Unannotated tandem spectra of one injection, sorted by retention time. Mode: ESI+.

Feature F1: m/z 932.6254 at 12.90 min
386.1825 70% | 603.1910 28% | 634.0322 100% | 651.5962 54% | 653.7039 28% | 845.6099 31% | 846.9608 47% | 851.0975 90% | 872.2371 26% | 898.9933 74%

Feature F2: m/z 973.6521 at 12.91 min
463.2659 66% | 555.2545 100% | 617.2551 76% | 635.1657 16% | 883.9630 22% | 888.8403 25% | 891.2950 24% | 913.2845 17% | 915.3734 16% | 955.6365 45%

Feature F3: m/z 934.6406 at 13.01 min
527.4489 16% | 637.5237 28% | 692.9644 40% | 731.5834 39% | 749.1490 100% | 787.4862 33% | 852.7201 34% | 861.1816 22% | 874.4595 17% | 898.8073 23%

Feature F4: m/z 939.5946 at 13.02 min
631.4202 12% | 638.4885 5% | 639.4301 4% | 659.5291 6% | 660.4664 11% | 661.4276 100% | 662.3350 4%

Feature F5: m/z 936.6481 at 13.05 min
637.6923 71% | 659.5568 67% | 660.5150 40% | 694.5054 42% | 732.5919 37% | 750.3960 100% | 751.2691 98% | 789.4904 43% | 851.5894 57% | 901.7043 50%

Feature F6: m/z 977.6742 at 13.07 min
537.3557 38% | 639.2327 76% | 685.3651 100% | 717.4448 38% | 772.7198 45% | 774.7133 36% | 894.0963 48% | 917.5516 54% | 933.3240 48% | 941.6960 54%

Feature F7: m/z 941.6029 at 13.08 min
632.5439 10% | 661.5451 38% | 662.5500 100% | 663.5311 37%

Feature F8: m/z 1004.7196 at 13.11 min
267.2456 41% | 322.1544 42% | 404.4266 40% | 594.7108 64% | 675.8594 39% | 830.8127 45% | 835.3769 45% | 884.6895 36% | 944.7579 100% | 987.7408 58%

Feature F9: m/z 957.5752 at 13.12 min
545.5680 46% | 665.4783 49% | 678.3996 100% | 679.5131 74% | 695.4729 36% | 837.6152 27% | 898.9058 28% | 900.5819 47% | 929.9587 25% | 940.7296 34%

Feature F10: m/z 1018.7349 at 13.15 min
596.3290 28% | 640.6507 31% | 662.6932 21% | 675.6251 34% | 676.3451 32% | 933.5647 29% | 955.6508 100% | 958.6410 71% | 959.6796 30% | 974.5280 52%

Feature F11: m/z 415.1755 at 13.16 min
107.1290 71% | 149.0218 19% | 159.0609 58% | 201.0778 29% | 213.1419 16% | 219.0891 49% | 231.1668 30% | 249.1369 72% | 267.1278 12% | 309.1678 100%

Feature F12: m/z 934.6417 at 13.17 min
527.3929 35% | 692.8264 20% | 693.5219 59% | 731.4644 81% | 748.9407 100% | 749.5617 60% | 787.6495 34% | 805.3324 18% | 843.6424 25% | 899.7576 43%

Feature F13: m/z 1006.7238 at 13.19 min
640.4304 39% | 641.8581 54% | 746.4531 44% | 765.2767 38% | 786.6780 46% | 845.4799 26% | 886.7272 36% | 890.5188 87% | 946.7529 67% | 976.6304 100%

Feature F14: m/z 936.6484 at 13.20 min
637.5068 35% | 659.4764 46% | 693.6727 23% | 694.3496 24% | 695.3957 52% | 733.5932 28% | 750.4210 70% | 751.3776 100% | 845.7257 18% | 901.6548 67%

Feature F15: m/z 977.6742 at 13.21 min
360.4312 71% | 685.3701 100% | 693.4380 51% | 699.2690 58% | 703.2574 62% | 774.6610 57% | 866.2725 56% | 917.7429 80% | 920.7806 91% | 961.0270 62%

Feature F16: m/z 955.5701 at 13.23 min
639.5203 3% | 661.4662 2% | 663.4931 3% | 677.4120 11% | 695.4426 4% | 843.6370 13% | 899.5628 100%

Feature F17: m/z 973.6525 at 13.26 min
398.1533 18% | 639.4359 46% | 855.7990 23% | 892.0225 29% | 905.8852 28% | 913.5004 100% | 916.8403 33% | 917.6650 34% | 944.1516 36% | 955.1592 33%

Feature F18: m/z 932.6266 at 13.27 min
593.4661 22% | 672.7130 38% | 747.4941 48% | 754.6265 45% | 785.7054 24% | 847.3687 100% | 856.7853 56% | 872.7876 38% | 900.3669 22% | 915.5782 29%

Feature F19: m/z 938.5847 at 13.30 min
631.5275 5% | 632.4536 7% | 637.5088 5% | 638.5114 13% | 639.7521 6% | 659.4305 69% | 660.4770 100% | 661.5652 32% | 662.5040 35% | 896.6591 15%

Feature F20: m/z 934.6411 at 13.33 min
423.3721 19% | 693.7169 74% | 749.3926 100% | 780.6555 18% | 805.1312 23% | 849.2707 37% | 852.8003 86% | 876.5266 17% | 899.5944 21% | 917.3771 25%

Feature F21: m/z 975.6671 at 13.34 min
353.3214 47% | 539.4634 46% | 615.7513 57% | 671.6257 38% | 733.3203 32% | 859.3079 58% | 880.7422 37% | 890.5547 41% | 915.6949 100% | 925.5762 40%

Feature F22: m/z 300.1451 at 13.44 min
138.0795 3% | 215.0840 13% | 226.0485 4% | 238.1979 3% | 240.1077 8% | 264.1796 7% | 269.3305 14% | 281.2350 2% | 283.2286 100%

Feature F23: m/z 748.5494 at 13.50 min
183.9770 59% | 476.3821 18% | 494.3012 37% | 504.3755 51% | 522.3357 100% | 730.5699 14%

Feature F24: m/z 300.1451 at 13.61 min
83.0848 8% | 97.0672 15% | 99.1232 12% | 200.0444 10% | 207.1922 8% | 228.2344 10% | 234.9404 8% | 273.2773 8% | 281.2717 19% | 283.2671 100%

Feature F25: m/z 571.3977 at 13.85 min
161.0136 11% | 203.0667 18% | 428.3757 23% | 436.7707 15% | 511.2950 13% | 513.2282 18% | 524.4998 14% | 553.4119 38% | 554.4282 100% | 562.8923 13%

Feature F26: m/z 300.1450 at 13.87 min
97.1287 9% | 107.1054 21% | 129.1382 41% | 161.9763 16% | 168.0962 57% | 254.2720 100% | 281.2551 38%

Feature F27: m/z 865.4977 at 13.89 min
463.2622 52% | 481.2352 3% | 509.2404 100% | 510.2764 4% | 527.2821 5% | 847.5146 4%

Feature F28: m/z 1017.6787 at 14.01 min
899.4321 25% | 901.5560 45% | 932.3837 72% | 935.3524 60% | 943.8478 25% | 954.4756 30% | 957.5331 100% | 959.0193 33% | 999.8763 42% | 1011.6155 26%

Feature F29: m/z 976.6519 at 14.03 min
457.1762 25% | 513.3112 12% | 563.3224 11% | 569.4033 20% | 621.1380 7% | 621.8805 9% | 623.0759 100% | 678.3889 16% | 679.2272 30% | 735.4893 13%

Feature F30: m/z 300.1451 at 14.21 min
111.0644 12% | 139.0136 12% | 199.2113 13% | 213.0921 17% | 240.1826 29% | 264.2802 36% | 269.2526 20% | 273.2685 14% | 282.1974 100% | 283.1966 52%

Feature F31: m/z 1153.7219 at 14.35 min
487.3214 46% | 545.5037 47% | 844.6624 100% | 867.6496 48% | 875.6259 62% | 1023.2027 75% | 1039.7528 46% | 1068.5138 45% | 1110.9152 72% | 1118.4819 50%

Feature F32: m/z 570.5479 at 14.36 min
121.1390 14% | 135.1716 8% | 149.0723 11% | 207.0589 6% | 225.1579 46% | 272.2976 100% | 328.3500 14% | 371.3192 15% | 496.7204 15% | 553.4995 48%

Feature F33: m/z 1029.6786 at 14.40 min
872.9728 55% | 899.9380 55% | 913.4473 28% | 934.3008 89% | 947.7415 100% | 961.6962 44% | 971.7181 31% | 1006.8802 33% | 1010.5981 50% | 1011.8290 47%

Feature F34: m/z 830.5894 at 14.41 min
208.1018 19% | 523.6082 18% | 570.6816 39% | 645.6788 82% | 669.6057 23% | 748.7567 23% | 771.1462 20% | 772.6849 100% | 812.8857 19% | 814.8021 19%

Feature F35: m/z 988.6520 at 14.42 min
469.2313 29% | 525.3375 17% | 581.3657 26% | 633.1598 8% | 634.1309 11% | 635.1237 100% | 690.3690 24% | 691.2856 45% | 746.7864 10% | 747.4605 12%

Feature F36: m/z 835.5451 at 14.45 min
120.9662 11% | 168.0271 24% | 225.2220 3% | 266.0041 100% | 272.2984 4% | 570.5478 29% | 592.5285 4%

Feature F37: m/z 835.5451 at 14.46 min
265.9411 100% | 570.5930 49% | 592.6874 8% | 650.5531 3% | 689.6465 2% | 690.5252 21% | 736.7211 2% | 737.6358 11% | 748.5779 2%

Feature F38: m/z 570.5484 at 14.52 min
123.1613 12% | 125.0830 9% | 149.1688 14% | 163.1726 9% | 225.2375 100% | 371.3170 8% | 496.6519 22% | 514.5045 8% | 552.5210 13% | 553.5182 52%

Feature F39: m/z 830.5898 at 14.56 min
266.1440 50% | 447.5005 64% | 570.7148 50% | 748.3235 64% | 762.9498 51% | 769.7834 60% | 770.9359 100% | 771.7020 65% | 772.6345 52% | 813.6742 72%

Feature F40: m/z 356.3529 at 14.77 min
143.1608 49% | 240.7632 28% | 298.0268 66% | 299.3727 98% | 300.1714 91% | 310.2461 29% | 320.3551 48% | 325.7658 100%

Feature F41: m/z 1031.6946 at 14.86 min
309.2488 31% | 884.9906 28% | 891.4775 64% | 946.3206 38% | 949.3246 86% | 963.2684 43% | 968.7264 32% | 971.0080 44% | 971.6830 100% | 1014.0810 80%

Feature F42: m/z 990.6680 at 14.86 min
471.1729 32% | 527.2354 19% | 563.1917 10% | 583.3093 27% | 636.0065 13% | 637.1622 100% | 692.0825 9% | 693.0775 66% | 748.7050 17% | 749.3994 16%

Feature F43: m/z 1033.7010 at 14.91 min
524.3027 21% | 677.3169 17% | 690.5778 18% | 871.4542 20% | 915.4879 28% | 917.9610 17% | 948.5642 51% | 973.4714 100% | 1015.0223 29% | 1015.7714 17%

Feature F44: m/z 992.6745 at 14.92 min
472.1878 35% | 584.3517 28% | 636.5968 25% | 637.4662 55% | 638.2969 100% | 639.2310 76% | 693.3040 37% | 694.2436 55% | 695.1840 60% | 750.5223 26%

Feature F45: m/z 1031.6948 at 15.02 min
407.9874 48% | 617.5465 62% | 872.6310 59% | 886.9285 50% | 915.5627 68% | 971.4294 73% | 972.0406 60% | 974.3926 69% | 987.4474 50% | 995.5800 100%

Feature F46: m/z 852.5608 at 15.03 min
100.0173 3% | 184.0736 100% | 224.1968 3% | 286.9908 52% | 305.0022 5% | 344.9944 3% | 481.8337 3% | 506.3683 4% | 575.4344 3% | 765.4426 18%

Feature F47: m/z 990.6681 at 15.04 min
471.1679 41% | 527.2786 26% | 583.3458 28% | 635.3687 16% | 636.5201 61% | 637.2034 100% | 692.6494 36% | 693.2974 45% | 695.4136 15% | 748.4450 13%

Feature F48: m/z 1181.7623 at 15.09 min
588.1957 33% | 613.4208 31% | 900.2143 25% | 903.4957 100% | 906.5312 43% | 1094.9315 53% | 1096.3523 26% | 1121.6343 41% | 1123.7493 43% | 1135.4677 61%

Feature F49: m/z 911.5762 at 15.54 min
286.9736 29% | 369.2316 34% | 648.5897 44% | 649.6846 25% | 651.7162 100% | 669.5824 25% | 791.6238 41% | 793.6511 25% | 826.6142 77% | 851.5127 30%

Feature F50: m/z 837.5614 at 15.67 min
651.6869 10% | 652.5826 100% | 739.6913 4% | 747.4593 5% | 751.7676 3% | 755.4047 4% | 777.6981 4% | 778.7097 3% | 818.6840 4% | 819.7729 4%

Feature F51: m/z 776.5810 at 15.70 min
184.0235 34% | 504.3726 50% | 522.3516 100% | 593.5446 3% | 717.5186 9% | 758.6072 8%

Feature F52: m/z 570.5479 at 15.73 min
135.0390 8% | 137.0507 5% | 149.1460 6% | 225.1732 46% | 254.3041 19% | 271.2883 5% | 272.3154 100% | 328.3408 12% | 496.5668 10% | 553.4571 5%

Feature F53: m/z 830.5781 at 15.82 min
541.3555 6% | 570.5281 16% | 645.6039 9% | 743.4954 100% | 744.6968 12% | 745.5770 14% | 770.2324 9% | 771.7334 19% | 772.6780 17% | 812.7935 19%

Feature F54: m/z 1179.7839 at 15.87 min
548.0164 40% | 1059.7238 51% | 1061.6100 36% | 1089.9861 64% | 1097.4600 47% | 1119.7791 100% | 1120.8038 52% | 1121.7810 57% | 1136.4600 49% | 1161.6200 39%

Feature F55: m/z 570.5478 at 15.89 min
121.1084 6% | 123.1484 6% | 125.0721 4% | 135.0356 11% | 137.1254 6% | 149.1194 7% | 225.1876 53% | 254.2970 21% | 272.2990 100% | 328.4004 14%

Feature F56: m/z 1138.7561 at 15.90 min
219.1745 48% | 415.1763 14% | 471.2357 11% | 563.2282 100% | 619.2906 65% | 675.3541 78% | 731.4166 93% | 787.4780 38% | 843.5432 29% | 874.5496 16%

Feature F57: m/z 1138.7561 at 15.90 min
563.2493 34% | 619.3169 38% | 675.3796 57% | 729.1460 100% | 731.4386 68% | 784.5624 52% | 785.3634 55% | 787.5012 15% | 839.8870 17% | 841.1855 66%

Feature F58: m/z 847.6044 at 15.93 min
221.9806 73% | 283.0031 100% | 509.2854 47% | 587.5649 67% | 605.1125 49% | 648.5435 55% | 788.1246 69% | 789.5860 100% | 828.7311 44% | 829.5828 94%

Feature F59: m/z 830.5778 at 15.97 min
184.0491 11% | 266.0453 10% | 518.2715 14% | 565.6591 17% | 686.8885 11% | 743.6230 100% | 771.6793 14% | 772.7431 31% | 812.4001 20% | 813.4700 12%

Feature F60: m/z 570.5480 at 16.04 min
123.1021 6% | 134.9763 10% | 137.1476 5% | 151.1393 6% | 207.2356 4% | 225.1186 44% | 254.2098 28% | 272.2846 100% | 328.3831 14% | 496.5674 13%

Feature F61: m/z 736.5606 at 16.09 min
104.1071 26% | 184.0739 100% | 185.0770 9% | 311.2597 14% | 528.0336 5% | 537.3350 7% | 549.3342 5% | 570.5950 7% | 594.7941 6% | 595.4730 21%

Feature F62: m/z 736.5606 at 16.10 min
184.0940 4% | 185.1562 3% | 341.3930 4% | 481.3274 5% | 595.5952 100% | 677.4628 9% | 678.5908 37% | 706.6596 3% | 718.7001 30% | 719.5679 6%

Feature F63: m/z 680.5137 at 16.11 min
184.0737 100% | 185.0773 28% | 186.0781 13%

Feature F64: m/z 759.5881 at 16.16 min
433.3586 4% | 447.3159 4% | 572.6571 13% | 574.6480 9% | 697.6411 13% | 699.0055 3% | 699.7363 12% | 700.6367 22% | 701.5958 100% | 741.5460 6%

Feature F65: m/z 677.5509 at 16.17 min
184.0737 100% | 185.0776 31% | 186.0782 14%

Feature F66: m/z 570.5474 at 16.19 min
121.0392 6% | 123.0875 6% | 135.1225 8% | 137.0821 5% | 149.1614 5% | 225.1707 46% | 254.3007 18% | 272.2636 100% | 328.3004 15% | 496.4823 10%

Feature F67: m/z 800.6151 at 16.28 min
146.9820 22% | 184.0731 17% | 460.2502 16% | 461.2540 11% | 470.2625 15% | 570.5467 9% | 617.4496 39% | 712.4899 100% | 713.4922 100% | 741.4455 10%

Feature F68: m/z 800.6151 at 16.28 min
459.2990 7% | 460.3204 16% | 461.3392 12% | 570.6113 4% | 617.5292 9% | 712.5485 100% | 713.5760 54% | 740.7111 11% | 741.5422 47% | 781.6801 5%

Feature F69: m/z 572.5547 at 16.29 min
135.0590 12% | 225.1676 41% | 226.1855 33% | 254.2772 20% | 255.2715 19% | 272.2831 74% | 273.2943 100% | 328.3402 10% | 329.3159 14% | 497.5569 15%

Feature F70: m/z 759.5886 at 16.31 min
341.3121 27% | 447.3878 39% | 461.2522 31% | 573.9028 31% | 574.7271 44% | 689.6982 19% | 697.3625 22% | 700.5930 100% | 740.9610 19% | 741.9556 62%

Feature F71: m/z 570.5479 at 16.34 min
121.0985 7% | 123.0773 6% | 135.0884 11% | 137.0409 5% | 149.1000 7% | 225.1870 51% | 254.2948 19% | 272.3004 100% | 328.2935 12% | 496.5058 13%

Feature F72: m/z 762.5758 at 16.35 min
108.8953 5% | 184.0734 100% | 195.0036 26% | 245.9031 5% | 401.6561 5% | 468.0974 5% | 598.7186 5% | 645.3679 5% | 679.3497 5% | 690.4967 6%

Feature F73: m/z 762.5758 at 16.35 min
184.1017 31% | 195.0874 13% | 522.6042 15% | 576.6404 10% | 577.5883 27% | 590.7006 10% | 621.6559 49% | 704.6666 100% | 744.9177 9% | 745.7702 9%

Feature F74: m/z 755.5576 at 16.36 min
184.0736 100% | 185.0779 11% | 225.2207 2% | 272.2968 4% | 570.5483 34%

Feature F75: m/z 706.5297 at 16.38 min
184.0359 100% | 185.0187 31% | 186.0404 13%

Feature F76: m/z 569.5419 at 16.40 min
123.1407 8% | 137.1335 4% | 149.1979 8% | 151.1581 4% | 163.1876 5% | 225.2200 45% | 253.3112 25% | 271.3331 100% | 283.3284 4% | 551.4949 7%

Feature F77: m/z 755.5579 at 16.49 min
95.0859 3% | 109.1017 3% | 184.0736 100% | 185.0774 11% | 225.2213 4% | 272.2973 5% | 299.2563 3% | 346.3358 3% | 359.3295 4% | 570.5476 64%

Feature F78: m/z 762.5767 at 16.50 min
93.0707 4% | 182.1187 4% | 184.0738 100% | 228.1154 4% | 324.0251 3% | 337.2766 7% | 552.3159 6% | 579.2004 5% | 621.4860 13% | 670.2103 4%

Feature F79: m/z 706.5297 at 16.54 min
184.0737 100% | 185.0772 27% | 186.0780 12%

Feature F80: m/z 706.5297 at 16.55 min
184.0687 100% | 185.0613 31% | 186.0777 13%

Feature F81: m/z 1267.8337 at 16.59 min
821.5953 24% | 919.6003 26% | 922.8378 16% | 961.6326 18% | 1055.7780 22% | 1096.5519 18% | 1097.7767 100% | 1191.8638 24% | 1193.0193 20% | 1211.7904 39%

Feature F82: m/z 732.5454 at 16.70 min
184.0562 100% | 185.0468 27% | 186.0547 10%

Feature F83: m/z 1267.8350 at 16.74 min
642.6889 25% | 726.4587 17% | 753.5630 20% | 881.7504 16% | 985.5043 24% | 1040.6006 50% | 1041.5574 100% | 1054.5985 19% | 1097.5568 55% | 1153.7358 33%

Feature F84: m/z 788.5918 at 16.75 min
184.0533 28% | 589.6081 37% | 602.6003 28% | 603.5896 100% | 647.6105 24% | 728.5203 46% | 729.5914 53% | 730.6880 73% | 770.7065 39% | 771.6582 16%

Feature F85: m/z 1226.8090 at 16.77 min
931.5673 7% | 985.5574 6% | 1040.5192 6% | 1041.5667 43% | 1095.8099 3% | 1096.9221 24% | 1097.6644 79% | 1098.4257 4% | 1153.0342 54% | 1153.7618 100%

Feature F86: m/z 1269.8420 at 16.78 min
293.1484 56% | 667.6316 70% | 744.5762 58% | 932.5330 42% | 983.2787 55% | 1043.9088 100% | 1097.8420 99% | 1098.8417 92% | 1099.7887 43% | 1187.8792 42%

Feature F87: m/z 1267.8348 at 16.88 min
559.5796 47% | 929.6299 100% | 931.5832 29% | 945.5626 42% | 1040.5494 33% | 1041.7639 35% | 1097.5698 60% | 1152.9351 25% | 1221.8354 21% | 1250.8553 39%

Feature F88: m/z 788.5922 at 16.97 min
184.0880 38% | 577.6888 17% | 589.6969 24% | 602.8312 26% | 603.7316 64% | 647.6826 31% | 729.6132 17% | 730.6685 100% | 770.5317 26% | 771.7025 27%

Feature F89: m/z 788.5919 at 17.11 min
113.8634 3% | 130.1542 4% | 184.0736 100% | 324.0820 4% | 363.9975 3% | 379.9408 3% | 427.2881 4% | 532.3932 5% | 594.6537 3% | 783.5836 3%

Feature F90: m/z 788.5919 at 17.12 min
184.1228 19% | 577.6863 10% | 603.6923 74% | 647.6160 93% | 706.6146 9% | 728.7783 11% | 729.9203 27% | 730.5979 100% | 770.8314 13% | 774.4790 12%

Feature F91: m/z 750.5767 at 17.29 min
184.1940 15% | 392.4458 22% | 498.5453 10% | 551.7301 5% | 609.5645 63% | 652.7153 7% | 691.7339 11% | 692.6757 100% | 706.5075 4% | 732.6699 20%

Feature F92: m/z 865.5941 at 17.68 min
341.3443 5% | 579.6135 8% | 678.8877 6% | 679.8893 18% | 680.6409 100% | 764.0397 6% | 778.6299 9% | 780.5636 14% | 805.4879 12% | 806.9313 8%

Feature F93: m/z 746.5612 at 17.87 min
183.9986 100% | 184.9999 30% | 186.0132 9% | 388.2228 3% | 463.3083 3% | 622.5997 7% | 687.5242 4% | 728.6004 3%

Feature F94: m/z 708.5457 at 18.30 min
184.0737 100% | 185.0773 26% | 186.0780 11%

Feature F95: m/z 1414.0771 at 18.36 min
706.6118 59% | 707.6293 100% | 708.6219 51% | 720.6147 7% | 721.6353 14% | 722.6154 7% | 889.6830 3% | 890.6351 5% | 891.6777 4% | 1355.1555 5%

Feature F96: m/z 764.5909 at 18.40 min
184.0108 33% | 524.3673 3% | 577.6302 3% | 579.6788 6% | 602.3826 2% | 623.5333 100% | 706.5783 45% | 721.5042 3% | 746.6191 13%

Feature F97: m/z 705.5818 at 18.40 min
184.0736 100% | 185.0772 31% | 186.0777 12% | 324.0340 3%

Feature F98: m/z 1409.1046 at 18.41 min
685.6470 3% | 702.9362 7% | 703.6005 67% | 706.4949 89% | 717.6299 4% | 720.5370 10% | 809.5830 2% | 886.5117 2% | 888.9961 26% | 889.6359 100%

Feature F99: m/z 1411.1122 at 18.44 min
703.7498 45% | 704.6785 59% | 705.6616 44% | 706.6682 55% | 707.6201 74% | 708.6075 56% | 721.6010 14% | 889.7594 62% | 890.6642 100% | 891.6541 77%

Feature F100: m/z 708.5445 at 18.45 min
184.0735 100% | 185.0771 28% | 186.0779 12%

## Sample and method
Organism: Homo sapiens
Mass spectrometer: LTQ Orbitrap Velos
Study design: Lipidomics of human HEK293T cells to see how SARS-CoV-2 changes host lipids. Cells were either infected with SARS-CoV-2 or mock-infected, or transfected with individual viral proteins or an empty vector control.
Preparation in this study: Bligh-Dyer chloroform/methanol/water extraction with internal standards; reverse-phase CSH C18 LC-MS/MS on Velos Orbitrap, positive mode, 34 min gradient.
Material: cells
Time: 48 h
Strain: HEK293T
Dataset: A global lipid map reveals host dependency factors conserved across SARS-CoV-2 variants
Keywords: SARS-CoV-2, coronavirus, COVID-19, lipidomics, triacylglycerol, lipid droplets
